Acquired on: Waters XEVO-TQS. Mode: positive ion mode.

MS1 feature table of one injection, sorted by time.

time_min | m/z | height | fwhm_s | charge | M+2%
3.65 | 74.379 | 6.4e6 | 20 | - | -
3.65 | 144.184 | 5.5e6 | 12 | - | -
3.65 | 100.445 | 4.3e6 | 14 | - | -
3.65 | 87.956 | 4.2e6 | 100 | - | -
3.65 | 150.267 | 4.0e6 | 75 | - | -
3.65 | 161.346 | 3.8e6 | 43 | - | -
3.65 | 114.213 | 3.7e6 | 10 | - | -
3.65 | 118.248 | 3.5e6 | 16 | - | -
3.65 | 278.337 | 3.4e6 | 22 | - | -
3.65 | 177.163 | 3.1e6 | 41 | - | -
3.65 | 236.587 | 2.8e6 | 14 | - | -
3.65 | 195.285 | 2.7e6 | 39 | - | -
3.65 | 194.965 | 2.5e6 | 35 | - | -
3.65 | 234.859 | 2.4e6 | 14 | - | -
3.65 | 237.036 | 1.9e6 | 20 | - | -
3.69 | 144.312 | 6.8e6 | 14 | - | -
3.69 | 88.341 | 4.2e6 | 16 | - | -
3.69 | 87.828 | 4.1e6 | 41 | - | -
3.69 | 122.859 | 3.1e6 | 71 | - | -
3.69 | 87.700 | 3.0e6 | 108 | - | -
3.69 | 118.120 | 3.0e6 | 22 | - | -
3.69 | 147.578 | 2.9e6 | 10 | - | -
3.69 | 217.249 | 2.9e6 | 20 | - | -
3.69 | 149.883 | 2.9e6 | 24 | - | -
3.69 | 177.355 | 2.7e6 | 61 | - | -
3.69 | 128.942 | 2.6e6 | 31 | - | -
3.69 | 148.218 | 2.6e6 | 16 | - | -
3.69 | 179.212 | 2.5e6 | 14 | - | -
3.69 | 295.945 | 2.2e6 | 22 | - | -
3.69 | 199.448 | 2.1e6 | 16 | - | -
3.72 | 353.187 | 4.7e6 | 16 | - | -
3.72 | 148.666 | 4.1e6 | 14 | - | -
3.72 | 149.179 | 3.9e6 | 20 | - | -
3.72 | 160.770 | 3.6e6 | 20 | - | -
3.72 | 148.154 | 3.6e6 | 61 | - | -
3.72 | 222.500 | 3.6e6 | 22 | - | -
3.72 | 150.011 | 3.5e6 | 47 | - | -
3.72 | 122.987 | 3.4e6 | 59 | - | -
3.72 | 150.075 | 3.4e6 | 51 | - | -
3.72 | 353.251 | 3.3e6 | 12 | - | -
3.72 | 352.803 | 3.3e6 | 29 | - | -
3.72 | 233.322 | 3.0e6 | 12 | - | -
3.72 | 281.410 | 2.9e6 | 75 | - | -
3.72 | 149.435 | 2.9e6 | 39 | - | -
3.72 | 56.127 | 2.8e6 | 12 | - | -
3.72 | 218.914 | 2.7e6 | 18 | - | -
3.72 | 88.405 | 2.4e6 | 10 | - | -
3.72 | 224.293 | 2.4e6 | 27 | - | -
3.72 | 129.135 | 2.3e6 | 18 | - | -
3.76 | 144.248 | 6.4e6 | 20 | - | -
3.76 | 432.004 | 6.2e6 | 8 | - | -
3.76 | 171.272 | 6.0e6 | 22 | - | -
3.76 | 73.739 | 5.4e6 | 22 | - | -
3.76 | 73.611 | 3.9e6 | 57 | - | -
3.76 | 121.706 | 3.0e6 | 27 | - | -
3.76 | 177.099 | 3.0e6 | 63 | - | -
3.76 | 149.947 | 2.9e6 | 14 | - | -
3.76 | 99.548 | 2.9e6 | 27 | - | -
3.76 | 179.020 | 2.9e6 | 57 | - | -
3.76 | 224.101 | 2.4e6 | 31 | - | -
3.76 | 216.929 | 2.4e6 | 20 | - | -
3.79 | 431.300 | 1.5e7 | 10 | - | -
3.79 | 431.940 | 9.0e6 | 8 | - | -
3.79 | 447.178 | 7.1e6 | 6 | - | -
3.79 | 447.050 | 6.3e6 | 8 | - | -
3.79 | 222.180 | 4.6e6 | 47 | - | -
3.79 | 222.436 | 4.5e6 | 53 | - | -
3.79 | 432.260 | 4.0e6 | 12 | - | -
3.79 | 147.834 | 3.6e6 | 29 | - | -
3.79 | 130.864 | 3.0e6 | 18 | - | -
3.79 | 391.220 | 3.0e6 | 18 | - | -
3.79 | 122.795 | 2.8e6 | 14 | - | -
3.82 | 224.165 | 2.4e6 | 24 | - | -
3.82 | 294.472 | 2.1e6 | 16 | - | -
3.86 | 131.120 | 3.7e6 | 14 | - | -
3.86 | 131.248 | 3.1e6 | 16 | - | -
3.89 | 237.548 | 2.6e6 | 12 | - | -
3.93 | 195.029 | 4.1e6 | 27 | - | -
3.93 | 123.307 | 2.8e6 | 12 | - | -
3.93 | 194.709 | 2.3e6 | 12 | - | -
3.96 | 294.536 | 3.6e6 | 53 | - | -
3.96 | 295.625 | 3.5e6 | 86 | - | -
3.96 | 239.341 | 2.3e6 | 41 | - | -
3.99 | 117.800 | 2.6e6 | 20 | - | -
3.99 | 324.951 | 2.3e6 | 14 | - | -
4.03 | 129.007 | 3.2e6 | 35 | - | -
4.03 | 293.704 | 3.1e6 | 22 | - | -
4.03 | 199.384 | 2.7e6 | 14 | - | -
4.03 | 123.371 | 2.6e6 | 14 | - | -
4.03 | 128.878 | 2.4e6 | 12 | - | -
4.03 | 194.645 | 2.3e6 | 24 | - | -
4.03 | 158.144 | 2.1e6 | 24 | - | -
4.06 | 145.529 | 9.7e6 | 14 | - | -
4.06 | 88.149 | 4.7e6 | 20 | - | -
4.06 | 88.277 | 4.1e6 | 63 | - | -
4.06 | 194.069 | 3.5e6 | 45 | - | -
4.06 | 177.227 | 3.3e6 | 39 | - | -
4.06 | 278.337 | 3.3e6 | 10 | - | -
4.06 | 88.405 | 3.2e6 | 12 | - | -
4.06 | 88.341 | 3.2e6 | 24 | - | -
